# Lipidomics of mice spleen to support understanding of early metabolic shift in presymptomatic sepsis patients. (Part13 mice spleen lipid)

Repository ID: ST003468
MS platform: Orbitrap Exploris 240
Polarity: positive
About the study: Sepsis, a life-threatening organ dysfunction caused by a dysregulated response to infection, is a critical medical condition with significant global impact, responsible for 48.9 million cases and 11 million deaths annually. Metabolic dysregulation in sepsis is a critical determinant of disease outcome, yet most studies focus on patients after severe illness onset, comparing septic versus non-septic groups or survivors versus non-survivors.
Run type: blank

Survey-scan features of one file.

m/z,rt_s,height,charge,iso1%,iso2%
607.960,1045,5.2e4,-,-,-
571.429,1045,5.0e4,-,-,-
728.659,1045,4.8e4,-,-,-
767.063,1045,4.6e4,-,-,-
743.675,1045,4.7e4,-,-,-
782.580,1046,7.0e4,-,-,-
855.970,1046,6.0e4,-,-,-
280.890,1046,5.1e4,-,-,-
569.434,1046,4.9e4,-,-,-
364.342,1046,4.8e4,-,-,-
585.443,1047,6.4e4,-,-,-
595.371,1047,6.1e4,-,-,-
825.604,1047,5.8e4,-,-,-
804.591,1047,5.0e4,-,-,-
991.735,1047,5.0e4,-,-,-
830.607,1047,5.0e4,-,-,-
516.374,1047,5.0e4,-,-,-
913.820,1047,2.0e5,1,56,24
950.911,1047,9.3e4,1,54,-
929.793,1047,9.0e4,-,-,-
981.597,1047,4.8e4,-,-,-
604.456,1048,7.1e4,3,76,-
817.277,1048,6.3e4,-,-,-
898.667,1048,6.1e4,-,-,-
934.880,1048,6.0e4,-,-,-
933.693,1048,5.9e4,-,-,-
796.743,1048,5.6e4,-,-,-
631.393,1049,6.3e4,-,-,-
568.348,1049,5.7e4,-,-,-
840.624,1049,7.8e4,-,-,-
1063.785,1049,5.7e4,-,-,-
861.632,1049,5.3e4,-,-,-
1043.272,1050,6.8e4,-,-,-
543.842,1050,5.7e4,-,-,-
385.179,1050,5.1e4,-,-,-
765.576,1051,1.1e5,-,-,-
623.804,1051,7.8e4,-,-,-
820.602,1051,6.3e4,-,-,-
825.772,1051,5.9e4,-,-,-
795.582,1051,5.0e4,-,-,-
675.759,1051,4.9e4,-,-,-
757.649,1051,4.8e4,-,-,-
767.065,1051,4.6e4,-,-,-
922.879,1052,1.3e5,1,69,-
978.943,1052,1.0e5,1,67,-
876.637,1052,9.0e4,-,-,-
793.579,1053,8.2e4,-,-,-
927.837,1053,7.1e4,1,56,-
1008.736,1053,6.9e4,-,-,-
934.029,1053,6.0e4,-,-,-
972.390,1053,5.8e4,-,-,-
607.960,1053,5.7e4,-,-,-
824.600,1053,4.9e4,-,-,-
992.071,1053,6.0e4,-,-,-
767.562,1054,6.9e4,-,-,-
624.138,1055,6.2e4,-,-,-
894.662,1055,5.9e4,-,-,-
584.359,1055,5.4e4,-,-,-
1021.701,1055,4.8e4,-,-,-
983.715,1055,5.4e4,-,-,-
861.630,1056,7.3e4,-,-,-
1159.356,1056,5.3e4,-,-,-
780.573,1057,6.9e4,-,-,-
758.222,1057,5.5e4,-,-,-
892.656,1057,5.4e4,-,-,-
427.267,1057,5.4e4,-,-,-
220.039,1057,4.8e4,-,-,-
789.078,1057,4.7e4,-,-,-
914.678,1057,8.5e4,-,-,-
656.494,1057,5.8e4,-,-,-
617.385,1057,5.7e4,-,-,-
701.410,1057,5.2e4,-,-,-
760.230,1058,7.0e4,-,-,-
663.166,1058,5.7e4,-,-,-
882.642,1058,5.3e4,-,-,-
666.688,1058,4.7e4,-,-,-
777.575,1059,1.1e5,-,-,-
1071.792,1059,5.4e4,-,-,-
206.894,1059,4.7e4,-,-,-
864.526,1059,1.0e5,1,55,-
571.430,1059,5.8e4,-,-,-
601.375,1059,4.8e4,-,-,-
745.457,1059,4.7e4,-,-,-
573.441,1059,4.7e4,-,-,-
862.623,1060,6.9e4,-,-,-
864.636,1060,6.3e4,-,-,-
760.058,1060,6.0e4,-,-,-
695.522,1060,5.1e4,-,-,-
992.958,1061,1.3e5,1,69,-
753.561,1061,8.8e4,-,-,-
828.606,1061,6.5e4,-,-,-
766.567,1061,5.6e4,-,-,-
936.895,1061,1.9e5,1,60,-
941.851,1061,9.6e4,1,51,-
869.648,1061,8.0e4,-,-,-
760.548,1061,7.5e4,-,-,-
491.309,1061,6.1e4,-,-,-
806.593,1062,6.6e4,-,-,-
1043.772,1062,6.0e4,-,-,-
1091.745,1062,5.7e4,-,-,-
726.530,1062,5.0e4,-,-,-
508.457,1062,4.7e4,-,-,-
920.558,1063,6.2e4,-,-,-
993.742,1063,6.2e4,-,-,-
705.519,1063,5.4e4,-,-,-
682.513,1063,5.3e4,-,-,-
796.583,1063,7.0e4,-,-,-
387.215,1063,4.6e4,-,-,-
810.758,1064,6.0e4,-,-,-
895.333,1064,5.9e4,-,-,-
746.045,1064,5.3e4,-,-,-
1006.974,1065,9.8e4,1,80,-
477.302,1065,6.6e4,-,-,-
529.414,1065,6.5e4,-,-,-
801.587,1065,5.9e4,-,-,-
875.986,1065,5.6e4,-,-,-
573.859,1065,4.8e4,-,-,-
385.179,1065,4.7e4,-,-,-
815.597,1065,6.8e4,-,-,-
824.771,1065,5.9e4,-,-,-
955.866,1065,5.4e4,1,87,-
934.679,1065,5.2e4,-,-,-
775.565,1066,6.1e4,-,-,-
950.911,1067,1.3e5,1,66,-
779.578,1067,9.2e4,-,-,-
770.062,1067,6.3e4,-,-,-
498.901,1067,4.9e4,-,-,-
832.607,1067,7.1e4,-,-,-
1100.813,1067,6.2e4,-,-,-
847.618,1067,6.2e4,-,-,-
1041.634,1067,5.6e4,-,-,-
991.735,1067,5.1e4,-,-,-
775.689,1068,9.9e4,-,-,-
956.709,1068,6.1e4,-,-,-
674.504,1068,4.8e4,-,-,-
643.151,1069,8.7e4,-,-,-
820.603,1069,7.0e4,-,-,-
557.348,1069,6.8e4,-,-,-
363.311,1069,6.1e4,-,-,-
837.618,1069,5.7e4,-,-,-
611.628,1069,4.7e4,-,-,-
726.532,1069,8.2e4,-,-,-
604.790,1069,7.6e4,-,-,-
794.582,1069,5.9e4,-,-,-
719.537,1069,5.8e4,-,-,-
914.678,1069,5.2e4,-,-,-
469.296,1070,5.5e4,-,-,-
587.868,1070,5.0e4,-,-,-
825.773,1070,5.0e4,-,-,-
816.096,1070,4.7e4,-,-,-
614.449,1070,4.7e4,-,-,-
759.673,1071,8.3e4,-,-,-
762.560,1071,7.4e4,-,-,-
714.528,1071,6.0e4,-,-,-
703.507,1071,5.3e4,-,-,-
806.594,1071,6.3e4,-,-,-
691.506,1071,5.9e4,-,-,-
985.729,1072,7.8e4,-,-,-
1014.750,1072,5.7e4,-,-,-
499.815,1072,5.5e4,-,-,-
1130.334,1072,4.7e4,-,-,-
609.882,1073,5.5e4,-,-,-
488.873,1073,5.4e4,-,-,-
1091.743,1073,5.3e4,-,-,-
964.926,1073,1.1e5,1,60,-
772.568,1073,7.6e4,-,-,-
1020.990,1073,7.5e4,1,88,-
565.855,1073,6.7e4,-,-,-
757.556,1073,5.5e4,-,-,-
508.457,1073,5.4e4,-,-,-
551.345,1073,4.8e4,-,-,-
757.648,1073,4.6e4,-,-,-
834.615,1074,6.2e4,-,-,-
969.885,1074,5.3e4,-,-,-
673.494,1074,5.2e4,-,-,-
788.578,1074,7.2e4,-,-,-
436.261,1074,5.4e4,-,-,-
804.087,1074,5.4e4,-,-,-
728.659,1074,4.6e4,-,-,-
818.594,1075,9.3e4,-,-,-
905.659,1075,6.1e4,-,-,-
914.012,1075,5.9e4,-,-,-
865.529,1075,5.8e4,-,-,-
559.425,1075,5.1e4,-,-,-
760.057,1075,4.9e4,-,-,-
661.495,1077,8.7e4,-,-,-
585.108,1077,5.5e4,-,-,-
801.586,1077,5.5e4,-,-,-
978.942,1077,5.4e4,-,-,-
786.701,1077,5.1e4,-,-,-
763.062,1077,4.8e4,-,-,-
427.267,1077,4.7e4,-,-,-
835.616,1078,8.3e4,-,-,-
799.589,1078,7.5e4,-,-,-
833.606,1078,6.5e4,-,-,-
855.971,1078,5.8e4,-,-,-
1041.633,1078,5.7e4,-,-,-
251.000,1078,4.8e4,-,-,-
760.548,1078,7.5e4,-,-,-
229.109,1078,6.1e4,-,-,-
